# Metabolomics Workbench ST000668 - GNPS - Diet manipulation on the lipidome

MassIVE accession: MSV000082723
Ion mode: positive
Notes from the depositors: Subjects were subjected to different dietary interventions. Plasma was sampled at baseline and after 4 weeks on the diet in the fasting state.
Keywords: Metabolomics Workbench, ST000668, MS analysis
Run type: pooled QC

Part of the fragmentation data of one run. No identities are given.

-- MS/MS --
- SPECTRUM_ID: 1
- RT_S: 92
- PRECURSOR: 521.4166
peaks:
184.0725|1000;503.3308|312;185.0756|198;502.3267|116;104.1069|99;521.4131|82
124.9992|48;519.6749|31;338.2749|26;105.1099|26

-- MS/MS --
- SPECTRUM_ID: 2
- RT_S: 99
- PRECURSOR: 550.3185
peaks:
546.3515|1000;184.0721|196;534.2901|171;522.3524|86;528.3412|73;512.4087|61
498.3481|27;475.2179|26;533.2844|25

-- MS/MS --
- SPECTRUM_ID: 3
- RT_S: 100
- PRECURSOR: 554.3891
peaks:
496.3376|1000;546.3524|274;184.0721|160;554.3879|101;478.3257|49;534.2930|45
522.3508|26

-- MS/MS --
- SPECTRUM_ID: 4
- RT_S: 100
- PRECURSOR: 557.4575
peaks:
496.3371|1000;372.2287|143;371.2253|113;546.3526|109;184.0721|96;554.3877|77
133.0845|76;478.3241|64;540.4169|45;177.1102|31;534.2888|22

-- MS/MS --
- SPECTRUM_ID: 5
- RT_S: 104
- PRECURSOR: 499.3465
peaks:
499.3467|1000;184.0720|148;186.0767|108;185.0751|95;481.3361|70;457.1492|31
187.0803|29;496.3381|18;124.9995|15;479.3299|10;443.2735|7;104.1066|7
105.1103|5

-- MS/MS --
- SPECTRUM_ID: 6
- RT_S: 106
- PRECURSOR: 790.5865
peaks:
790.5858|1000;746.5589|276;591.3555|109;547.3291|37;133.0851|25;177.1109|20
773.5576|12;221.1374|6

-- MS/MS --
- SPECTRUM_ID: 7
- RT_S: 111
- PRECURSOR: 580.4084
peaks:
522.3540|1000;426.3565|250;184.0724|138;580.4037|123;504.3423|57

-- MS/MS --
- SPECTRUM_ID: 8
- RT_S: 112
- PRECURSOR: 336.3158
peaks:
151.0958|1000;319.2838|128;336.3109|123;133.0870|104;89.0603|84;319.3062|84
298.2700|54;59.0645|38

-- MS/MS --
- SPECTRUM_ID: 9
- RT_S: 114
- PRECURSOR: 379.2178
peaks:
337.2036|1000;319.1922|245;355.2154|42;377.2337|32;360.2177|31

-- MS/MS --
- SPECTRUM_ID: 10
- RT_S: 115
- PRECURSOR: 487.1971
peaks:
487.1983|1000;235.1465|872;379.2505|814;337.2055|512;331.1433|472;220.1234|290
237.1620|189;219.0539|163;299.1188|129;319.1953|124;465.2090|102;259.0129|95
197.0724|93;360.2186|87

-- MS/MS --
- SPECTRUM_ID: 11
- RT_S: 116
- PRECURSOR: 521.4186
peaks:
487.2000|1000;487.3571|365;379.2503|352;465.1792|249;235.1464|202;503.4101|198
521.4159|197;401.1978|190;331.1453|177;219.0542|171;184.0728|151;259.0117|126
337.2038|124;353.1292|85

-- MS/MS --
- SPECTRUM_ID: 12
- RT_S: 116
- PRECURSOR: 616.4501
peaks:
417.2580|1000;487.1988|892;521.3416|863;416.2543|754;522.3525|585;133.0851|454
465.1777|442;487.3556|408;503.4063|404;521.4166|374;401.1958|365;379.2502|276
415.2495|252;557.1600|239

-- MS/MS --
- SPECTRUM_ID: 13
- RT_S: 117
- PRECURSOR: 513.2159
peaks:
435.1685|1000;457.1501|844;229.0011|630;183.0409|266;513.2108|250;165.0301|241
235.1478|220;491.3693|197;220.1242|190;491.2297|114;379.1048|96;147.0220|46
211.1272|43;331.1431|40

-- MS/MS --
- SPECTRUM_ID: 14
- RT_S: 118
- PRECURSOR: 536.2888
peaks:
526.4286|1000;327.2005|418;435.1675|220;509.4044|84;229.0011|79;491.2311|57
177.1110|39;536.2881|38;183.0407|29;133.0848|26;457.1487|24

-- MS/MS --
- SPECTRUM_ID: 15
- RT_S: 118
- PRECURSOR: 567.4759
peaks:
526.4283|1000;435.1682|502;327.2003|291;229.0008|161;491.2294|107;509.4001|80
536.2911|77;183.0413|62;457.1494|31;165.0308|28;567.4682|28;466.1801|25
379.1060|25;501.3972|23

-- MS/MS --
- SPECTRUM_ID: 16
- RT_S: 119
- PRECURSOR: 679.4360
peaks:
572.4596|1000;526.4266|340;572.3700|327;679.4348|214;373.2314|167;435.1697|163
372.2289|123;371.2254|89;327.2012|63;184.0721|53;491.2329|51;567.3916|40
571.4587|37;536.2903|36

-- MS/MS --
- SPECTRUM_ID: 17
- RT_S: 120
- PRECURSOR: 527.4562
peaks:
327.2006|1000;328.2036|979;133.0852|398;510.4056|306;376.3170|300;177.1110|141
134.0889|98;89.0600|91;178.1145|69;149.0228|63;283.1741|45;239.1478|39
391.2846|36;221.1366|35

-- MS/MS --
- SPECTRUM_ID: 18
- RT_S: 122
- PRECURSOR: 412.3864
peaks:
353.1847|1000;303.2304|589;59.0618|484;348.2893|251;175.1465|161;353.3253|156
336.2992|155;325.2097|132;161.1300|107;220.1219|94;215.1487|93;325.3221|76
285.2213|71;159.1181|67

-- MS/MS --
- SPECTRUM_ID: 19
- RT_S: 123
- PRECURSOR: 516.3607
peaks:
510.3533|1000;184.0729|928;492.3427|190;124.9996|67;516.3613|62;327.2895|61

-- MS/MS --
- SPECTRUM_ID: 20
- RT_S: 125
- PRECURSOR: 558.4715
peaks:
531.2722|1000;548.3043|265;263.1271|105;548.3663|95;397.2001|83;119.0855|81
411.1776|44;133.0644|39;489.2367|30;307.1159|29

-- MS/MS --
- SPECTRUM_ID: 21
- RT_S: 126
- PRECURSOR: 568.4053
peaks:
531.2736|1000;510.3551|542;548.3028|279;548.3678|136;184.0724|124;397.1970|75
263.1267|64;523.4337|49;411.1793|46;568.4044|37;558.4655|28;505.4182|27
533.4537|23

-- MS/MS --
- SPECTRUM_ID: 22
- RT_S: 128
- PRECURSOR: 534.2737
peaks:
433.1535|1000;534.2733|504;526.4303|403;377.0908|193;327.2007|154;489.2155|86
321.0284|69;443.3335|56;509.1830|49;244.9974|37;509.4034|37;478.2090|34
475.2679|31;438.3766|27

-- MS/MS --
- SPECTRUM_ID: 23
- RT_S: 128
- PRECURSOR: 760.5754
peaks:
760.5758|1000;547.2667|253;433.1520|193;547.3329|185;534.2718|110;133.0854|43
377.0895|31;526.4282|30;177.1114|29;534.3391|19;489.2147|15;743.5481|13
493.2115|13;321.0287|11

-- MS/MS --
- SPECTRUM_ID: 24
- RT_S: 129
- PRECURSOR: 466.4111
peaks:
466.4070|1000;377.0900|825;195.1216|756;147.0190|699;321.0246|507;413.3353|450
449.3491|297;377.3109|272;280.2652|254;165.0301|210;431.3560|145;239.1484|124
292.9925|120;133.0854|108

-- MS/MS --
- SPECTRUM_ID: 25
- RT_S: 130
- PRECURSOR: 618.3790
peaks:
553.2557|1000;618.3773|357;531.2734|171;88.1131|147;511.3558|84;531.3873|43
511.1996|28;456.1385|24;512.2012|23;455.1328|23

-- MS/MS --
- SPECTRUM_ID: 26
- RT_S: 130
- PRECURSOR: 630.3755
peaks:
553.2542|1000;618.3757|584;618.4773|231;531.2704|159;511.3556|80;630.3779|67
531.3825|56;456.1413|22;455.1314|21

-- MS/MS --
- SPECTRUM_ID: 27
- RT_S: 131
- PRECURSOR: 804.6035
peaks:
804.6007|1000;553.2532|675;618.3768|398;618.4763|171;531.2720|135;591.3595|103
630.3770|87;511.3559|57;133.0853|43;531.3828|27;177.1122|24;512.2020|18
511.1976|17;630.5043|15

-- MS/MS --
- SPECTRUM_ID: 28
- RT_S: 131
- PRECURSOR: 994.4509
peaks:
804.6009|1000;489.2152|506;553.2548|226;433.1531|212;506.2420|196;994.4508|172
618.3763|161;591.3578|96;377.0906|83;618.4763|68;865.3004|57;977.4162|47
531.2709|44;630.3810|30

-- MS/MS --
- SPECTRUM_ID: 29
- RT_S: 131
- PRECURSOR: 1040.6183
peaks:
510.3543|1000;1040.6183|165;804.6019|161;489.2152|145;994.4452|72;433.1520|62
506.2417|51;553.2538|50;377.0903|25

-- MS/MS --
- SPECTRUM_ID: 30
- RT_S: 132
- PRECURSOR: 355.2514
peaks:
331.2131|1000;313.2068|756;56.9656|186;313.2293|121;149.0218|109;133.0664|53

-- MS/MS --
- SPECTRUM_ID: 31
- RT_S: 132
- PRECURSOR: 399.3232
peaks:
195.1218|1000;377.3247|646;394.3510|308;355.2807|140;331.2148|104;313.2042|93
177.1107|55;133.0845|53;373.2603|47;151.0954|30;333.2496|21

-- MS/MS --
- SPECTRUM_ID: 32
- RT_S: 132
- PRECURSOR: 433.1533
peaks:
399.3070|1000;433.1523|307;195.1215|137;377.3237|117;377.0897|104;394.3512|89
321.0264|47;335.1754|39;279.1161|30;355.2809|27;147.1162|26;223.0500|23

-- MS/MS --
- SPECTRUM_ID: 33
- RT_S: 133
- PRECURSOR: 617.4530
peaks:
532.3345|1000;510.3525|700;473.2611|605;532.2746|148;327.2887|70;492.3417|62
575.4443|33;339.2494|31;337.2323|31;184.0730|27

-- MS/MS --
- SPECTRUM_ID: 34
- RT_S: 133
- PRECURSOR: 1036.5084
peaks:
617.4735|1000;531.2726|683;548.2990|317;1036.5037|207;532.3347|98;510.3522|60
473.2634|51;397.1993|37;119.0854|30;617.1771|26;547.2660|25;532.2783|23

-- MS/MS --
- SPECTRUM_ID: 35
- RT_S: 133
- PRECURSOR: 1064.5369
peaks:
531.2722|1000;617.4716|469;548.2975|388;1036.5062|294;576.3280|193;532.3342|71
397.1999|64;533.3400|48;534.3395|38;547.2711|34;411.1774|30;1064.5377|24
510.3509|21

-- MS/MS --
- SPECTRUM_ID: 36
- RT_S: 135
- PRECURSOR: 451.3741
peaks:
331.2121|1000;313.2036|658;422.3829|636;373.2606|538;373.2250|394;415.2814|387
415.3034|309;355.2581|299;195.1194|277;378.3609|224;434.1626|125;434.1468|91
396.2334|87;379.6692|85

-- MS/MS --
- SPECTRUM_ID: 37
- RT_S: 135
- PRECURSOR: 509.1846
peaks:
331.2109|1000;355.2516|755;313.2032|725;415.2794|591;373.2619|529;434.1541|482
422.3856|434;415.3059|361;378.3641|249;422.2504|165;422.2895|144;195.1245|140
377.3339|117;492.2267|111

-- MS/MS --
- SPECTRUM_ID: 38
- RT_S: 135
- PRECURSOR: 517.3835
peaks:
509.3805|1000;373.2606|772;517.3830|687;331.2163|613;415.2848|593;313.2028|577
422.3829|454;434.1529|432;509.1864|421;355.2519|393;415.3110|393;509.2157|275
239.1572|247;492.2236|212

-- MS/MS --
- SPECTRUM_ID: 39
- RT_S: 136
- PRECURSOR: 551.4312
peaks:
531.2727|1000;119.0854|166;263.1269|150;548.3002|133;397.1992|88;133.0644|69
411.1781|56;534.2831|46;307.1168|32;235.1464|26;548.3672|23;120.0886|21

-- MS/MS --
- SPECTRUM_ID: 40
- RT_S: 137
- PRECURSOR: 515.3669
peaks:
515.3726|1000;265.1729|493;273.1801|432;331.2523|417;348.2449|411;313.2693|406
247.1629|332;456.2889|118;348.2647|103;444.3884|58;348.3160|51;303.2438|48
235.1485|42

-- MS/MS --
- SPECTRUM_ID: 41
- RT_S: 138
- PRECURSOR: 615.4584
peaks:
615.4562|1000;524.3682|985;184.0725|464;506.3595|53;337.2330|40;580.4944|22

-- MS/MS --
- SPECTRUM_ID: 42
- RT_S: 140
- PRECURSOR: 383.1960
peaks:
151.0964|1000;377.2684|410;383.1990|303;350.3227|191;333.2975|146;119.0858|139
133.0885|74;301.2042|65;292.9906|57;335.0371|48;147.1166|36;159.0242|24
195.1188|24;151.1165|22

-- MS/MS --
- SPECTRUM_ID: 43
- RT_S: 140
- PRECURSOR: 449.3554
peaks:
151.0959|1000;383.2017|752;377.2654|504;333.2990|323;383.3278|271;350.3216|137
301.2121|126;151.1167|62;292.9771|60;147.1123|55;292.9877|52;437.2670|51
377.2018|47;350.2541|45

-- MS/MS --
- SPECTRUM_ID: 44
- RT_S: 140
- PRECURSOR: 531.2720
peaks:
119.0857|1000;531.2717|441;383.1948|216;341.3064|181;133.0650|168;377.2649|154
151.0966|124;383.3299|113;333.2986|90;350.3232|79;235.1488|73;283.1731|72
465.3865|59;482.4033|57

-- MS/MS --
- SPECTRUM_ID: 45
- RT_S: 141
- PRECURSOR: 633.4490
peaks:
633.4525|1000;584.4712|483;577.4799|360;595.4918|206;559.4695|153;371.2278|99
612.5132|77;279.2317|60;546.3533|59;391.3569|56;435.3447|49;573.4143|43
595.4316|38;405.3712|36

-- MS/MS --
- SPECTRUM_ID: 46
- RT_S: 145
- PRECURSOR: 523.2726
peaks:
149.0229|1000;523.2750|256;167.0323|161;59.0632|124;184.0739|109;403.2154|109
391.2906|93;209.0812|77;191.0672|64;279.1587|59;391.2735|46;481.2248|33
59.0776|30;391.3191|30

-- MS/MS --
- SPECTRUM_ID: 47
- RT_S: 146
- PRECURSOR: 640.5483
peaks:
589.4276|1000;589.3252|313;640.5482|223;531.2731|95;576.3309|90;577.4802|43
523.3592|33;279.2307|30

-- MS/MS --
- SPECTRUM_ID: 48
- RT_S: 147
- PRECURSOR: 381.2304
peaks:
327.2257|1000;339.2204|953;300.2892|412;352.3278|221;321.2119|184;352.3079|111
327.0769|107;149.0212|96;335.3011|96;300.2480|68;163.1510|67;135.1147|61
381.2270|51;357.2213|49

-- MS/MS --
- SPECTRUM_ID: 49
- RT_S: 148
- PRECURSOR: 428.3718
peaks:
327.2263|1000;339.2183|892;428.3749|456;300.2872|371;352.3216|267;327.0757|220
335.2945|215;381.2688|159;357.2284|159;321.2006|120;381.2325|82;251.0428|80
233.0367|64;85.0302|62

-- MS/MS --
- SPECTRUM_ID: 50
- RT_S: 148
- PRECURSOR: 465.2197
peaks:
428.3748|1000;327.2266|834;339.2194|694;235.1470|357;381.2632|357;352.3239|233
300.2940|223;331.1445|205;327.0758|197;357.2356|178;441.2921|156;335.2953|134
223.1496|133;220.1227|103

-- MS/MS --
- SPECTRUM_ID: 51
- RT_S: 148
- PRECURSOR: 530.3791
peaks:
184.0729|1000;524.3699|991;506.3577|212;530.3755|147;124.9992|70;341.3052|61
471.3060|41;447.2846|20

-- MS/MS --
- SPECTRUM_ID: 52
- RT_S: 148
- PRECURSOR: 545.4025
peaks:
524.3696|1000;545.4027|583;184.0729|413;530.3760|274;506.3573|213;471.3019|137
341.3050|79

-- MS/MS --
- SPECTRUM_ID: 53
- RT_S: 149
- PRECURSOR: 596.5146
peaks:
545.4003|1000;524.3689|872;530.3749|243;184.0718|201;506.3577|191;471.3059|140
341.3071|61;546.3506|34;447.2855|23;578.4813|22;427.2776|20

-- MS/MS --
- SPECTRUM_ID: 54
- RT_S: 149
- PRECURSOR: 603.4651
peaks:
597.4461|1000;545.4020|800;524.3682|708;603.4627|376;339.2204|335;530.3750|315
506.3584|120;579.4940|103;561.4827|89;471.3081|86;321.2116|65;596.4372|63
184.0711|62;381.2660|60

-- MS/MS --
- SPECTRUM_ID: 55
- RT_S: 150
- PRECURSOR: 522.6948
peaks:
184.0730|1000;124.9985|173;392.3545|157;88.1113|115;504.3316|71;294.2246|54
104.1089|49;132.1401|36;504.3475|36;477.2309|35

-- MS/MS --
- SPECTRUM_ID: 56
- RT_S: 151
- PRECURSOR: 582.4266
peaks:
546.3514|1000;524.3694|919;487.2782|708;184.0722|140;582.4217|94;341.3038|66
506.3573|55

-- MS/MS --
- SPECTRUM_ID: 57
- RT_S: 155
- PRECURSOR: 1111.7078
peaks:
546.3514|1000;637.3029|354;581.2412|347;1111.6992|220;525.1765|125;487.2775|32
393.0842|28;337.0239|23;654.3281|22

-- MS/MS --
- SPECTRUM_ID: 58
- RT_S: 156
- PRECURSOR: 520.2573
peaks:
457.3480|1000;452.3923|257;239.1475|209;435.3657|121;391.3397|45;503.2306|41
195.1207|33;433.1524|26;455.8896|20

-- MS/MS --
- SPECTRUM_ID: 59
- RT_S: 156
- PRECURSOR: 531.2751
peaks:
457.3486|1000;119.0849|834;531.2717|524;452.3927|236;239.1479|185;133.0640|136
435.3688|135;503.2266|63;377.0898|60;263.1277|54;397.1978|50;411.1775|37
307.1156|33;391.3402|32

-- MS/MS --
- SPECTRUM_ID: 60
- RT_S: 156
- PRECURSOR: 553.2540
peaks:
531.2728|1000;457.3477|866;553.2530|861;540.4440|785;327.2008|315;452.3908|239
239.1501|137;435.3701|103;523.4167|90;397.2024|89;133.0853|87;177.1098|83
263.1258|73;531.3827|72

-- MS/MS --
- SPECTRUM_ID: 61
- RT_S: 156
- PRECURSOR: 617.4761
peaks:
617.4697|1000;553.2535|698;457.3483|365;531.2702|332;540.4436|263;577.4803|244
279.2298|193;595.4909|160;559.4692|118;327.2008|116;452.3914|77;612.5117|76
297.2401|76;435.3612|67

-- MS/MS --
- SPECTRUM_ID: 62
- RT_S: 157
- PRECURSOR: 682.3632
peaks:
682.3603|1000;659.2856|360;637.3030|144;675.2587|89;581.2394|57;617.4720|16
525.1773|10

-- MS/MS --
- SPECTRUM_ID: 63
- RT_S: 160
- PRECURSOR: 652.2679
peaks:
436.3995|1000;635.2877|373;195.1221|211;184.0732|171;637.3078|131;436.3463|119
391.3393|83;579.2400|51;185.0762|45;391.2846|45;339.2233|38;581.2452|36
419.2989|30;340.2219|27

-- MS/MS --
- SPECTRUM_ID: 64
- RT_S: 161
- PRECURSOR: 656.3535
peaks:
639.3097|1000;583.2486|319;582.2452|80;527.1855|55;638.3069|43;637.3031|33
526.1827|28

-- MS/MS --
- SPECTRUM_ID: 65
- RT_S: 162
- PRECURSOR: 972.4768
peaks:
637.3034|1000;654.3314|355;972.4829|181;638.3109|179;581.2424|127;655.3351|47
639.3112|40;582.2449|24;583.2479|22

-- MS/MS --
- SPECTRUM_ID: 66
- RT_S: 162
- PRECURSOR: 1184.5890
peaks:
531.2736|1000;1184.5964|470;637.3044|297;548.2990|91;581.2388|61;654.3301|51
397.1996|45;638.3068|41;972.4794|38;411.1779|21

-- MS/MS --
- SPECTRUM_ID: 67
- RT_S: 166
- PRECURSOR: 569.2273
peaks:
195.1216|1000;353.2659|767;569.2272|711;391.3429|579;408.3649|530;149.0242|265
133.0871|228;177.1102|129;151.0949|79;195.8255|45

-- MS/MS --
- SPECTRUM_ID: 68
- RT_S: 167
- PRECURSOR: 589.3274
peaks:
531.2727|1000;576.3290|426;589.3264|354;59.0627|298;397.2006|124;263.1265|117
119.0856|95;411.1776|62;569.2304|57;133.0642|47;307.1145|31;391.3388|23

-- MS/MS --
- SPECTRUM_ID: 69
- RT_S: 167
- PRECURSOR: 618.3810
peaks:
531.2724|1000;589.3251|530;576.3319|439;299.2574|378;317.2681|372;281.2467|318
618.3770|309;88.1135|304;579.4935|136;263.2354|132;245.2268|109;561.4908|91
397.2025|76;614.5410|72

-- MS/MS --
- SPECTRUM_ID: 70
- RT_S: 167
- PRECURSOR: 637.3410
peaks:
581.2413|1000;619.4892|671;525.1788|241;531.2732|127;589.3232|85;339.2504|75
393.0850|73;337.0227|67;618.3767|64;576.3297|51;618.4740|38;619.3757|34
469.1161|34;317.2672|24

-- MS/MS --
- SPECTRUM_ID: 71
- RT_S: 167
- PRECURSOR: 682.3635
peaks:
682.3624|1000;659.2866|751;637.3049|319;581.2407|148;525.1788|43;619.4888|25

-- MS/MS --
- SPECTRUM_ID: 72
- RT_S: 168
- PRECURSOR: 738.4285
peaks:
724.4058|1000;695.3538|714;682.3592|491;659.2853|215;738.4252|195;637.3066|182
581.2393|97;102.1280|81;525.1771|22

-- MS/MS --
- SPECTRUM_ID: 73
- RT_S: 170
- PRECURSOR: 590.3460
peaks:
553.2539|1000;531.2724|143;59.0623|107;419.1816|38

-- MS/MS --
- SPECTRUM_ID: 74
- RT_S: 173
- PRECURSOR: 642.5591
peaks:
597.4476|1000;642.5629|626;597.2991|288;299.2577|203;317.2682|151;281.2475|128
562.4886|99;579.4955|86;263.2360|74;544.4805|39;537.2780|34;245.2257|33
561.4897|30;580.5070|30

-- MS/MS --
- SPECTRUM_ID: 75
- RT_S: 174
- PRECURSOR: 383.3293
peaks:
282.2768|1000;383.3283|918;156.1423|184;265.2529|120;139.1101|116;59.0601|38

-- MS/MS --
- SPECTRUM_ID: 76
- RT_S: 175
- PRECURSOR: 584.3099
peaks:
538.3870|1000;466.3302|500;539.2531|493;184.0735|419;149.0223|389;584.3129|364
383.3297|269;159.0801|248;282.2774|205;294.3183|184;520.3740|117;483.1919|111
538.4199|108;312.3291|94

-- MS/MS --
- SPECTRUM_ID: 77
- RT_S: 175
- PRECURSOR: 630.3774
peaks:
538.3824|1000;417.3705|726;610.4302|687;584.3110|625;539.2527|504;151.0751|501
466.3260|377;383.3307|244;630.3767|192;184.0719|181;294.3129|170;557.3796|158
282.2767|153;159.0802|152

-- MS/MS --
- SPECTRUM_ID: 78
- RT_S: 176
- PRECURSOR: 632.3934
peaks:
538.3847|1000;610.4278|820;417.3699|756;630.3730|712;584.3099|613;539.2528|465
632.3916|294;466.3330|277;102.1274|236;531.2686|230;151.0734|204;383.3333|179
483.1898|148;557.3841|143

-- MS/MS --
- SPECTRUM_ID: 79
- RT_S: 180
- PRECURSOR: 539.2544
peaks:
531.2713|1000;510.3894|179;119.0850|131;263.1280|119;133.0650|111;397.2005|83
411.1801|76;307.1150|56;539.2532|56;235.1465|36;184.0720|34;199.1116|21

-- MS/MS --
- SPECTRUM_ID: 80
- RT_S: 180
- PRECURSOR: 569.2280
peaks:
531.2734|1000;554.2579|998;371.1018|717;355.0694|494;569.2305|410;223.0629|221
299.0608|210;510.3887|209;285.0095|196;554.1766|131;225.0417|100;397.2005|95
359.0286|76;539.3865|74

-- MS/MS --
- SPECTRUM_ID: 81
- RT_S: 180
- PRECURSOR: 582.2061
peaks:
531.2726|1000;576.3284|337;554.2562|123;263.1271|115;397.1995|102;119.0854|76
569.2272|70;371.1012|66;582.2058|64;411.1777|55;307.1189|44;133.0637|43
355.0685|39

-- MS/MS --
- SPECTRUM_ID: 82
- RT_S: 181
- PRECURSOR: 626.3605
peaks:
619.4889|1000;531.2733|193;589.3230|153;339.2508|129;618.3762|102;576.3321|66
619.3801|58;626.3607|54;317.2684|46;579.5010|43;299.2555|41;281.2461|35
618.4797|31;597.5063|26

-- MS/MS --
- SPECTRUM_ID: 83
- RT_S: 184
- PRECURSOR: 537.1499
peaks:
371.1005|1000;481.1532|592;355.0670|587;184.0715|395;329.1892|339;299.0604|287
211.0153|211;403.2090|209;285.0074|140;269.1349|136;403.2230|125;223.0651|109
297.0790|107;104.1066|85

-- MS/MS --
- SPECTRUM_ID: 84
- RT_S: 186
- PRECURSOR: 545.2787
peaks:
284.2942|1000;435.1686|688;229.0021|302;545.2751|264;183.0410|176;284.3271|108
379.1045|88;165.0290|33;239.1387|28;321.2386|23;295.2170|21

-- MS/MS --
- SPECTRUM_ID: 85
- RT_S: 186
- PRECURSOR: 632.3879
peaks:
435.1686|1000;284.2947|527;545.4179|451;545.2800|396;229.0020|276;183.0411|169
379.1073|102;545.3453|62;545.4718|42;102.1275|31;321.2421|29;414.2054|27
165.0310|26;284.3269|25

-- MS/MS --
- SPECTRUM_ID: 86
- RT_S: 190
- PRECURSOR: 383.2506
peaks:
327.2879|1000;345.2987|477;351.3065|391;253.2522|195;341.2353|150;383.2547|97
359.2447|79;362.3243|78;271.2614|56;323.2197|31;235.2425|25

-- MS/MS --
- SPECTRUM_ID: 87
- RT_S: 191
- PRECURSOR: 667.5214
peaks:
219.1732|1000;597.3978|489;667.5150|366;597.4432|180;607.4913|147;341.2353|121
359.2450|76;327.2206|62;580.3706|56;327.2868|41;345.2296|36;383.2513|35
562.4873|25;413.2625|24

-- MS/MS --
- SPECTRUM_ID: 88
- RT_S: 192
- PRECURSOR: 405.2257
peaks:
149.0224|1000;369.2868|496;167.0344|134;391.2826|75;191.0704|55;209.0777|35
405.2218|31;391.3208|26

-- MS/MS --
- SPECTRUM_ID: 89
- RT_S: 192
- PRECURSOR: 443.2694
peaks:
149.0221|1000;369.2860|812;341.2365|392;359.2460|284;167.0333|170;391.2831|165
191.0705|114;383.2448|90;327.2215|86;345.2294|82;383.2785|76;279.1616|67
209.0789|57;405.2485|52

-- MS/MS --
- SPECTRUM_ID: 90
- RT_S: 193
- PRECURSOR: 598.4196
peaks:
219.1738|1000;220.1769|722;369.2873|155;341.2362|118;581.3734|79;359.2469|71
443.2693|52;383.2820|52;577.4825|47;391.2836|38;443.3397|36;559.4716|31
149.0216|28;401.2942|28

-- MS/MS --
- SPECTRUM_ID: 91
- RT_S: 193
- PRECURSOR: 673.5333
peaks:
619.4875|1000;599.4628|227;329.2408|224;618.3273|209;598.4024|178;339.2498|159
673.5316|122;619.3297|116;219.1735|100;220.1771|81;599.4035|74;618.4752|54
367.2814|44;369.2889|28
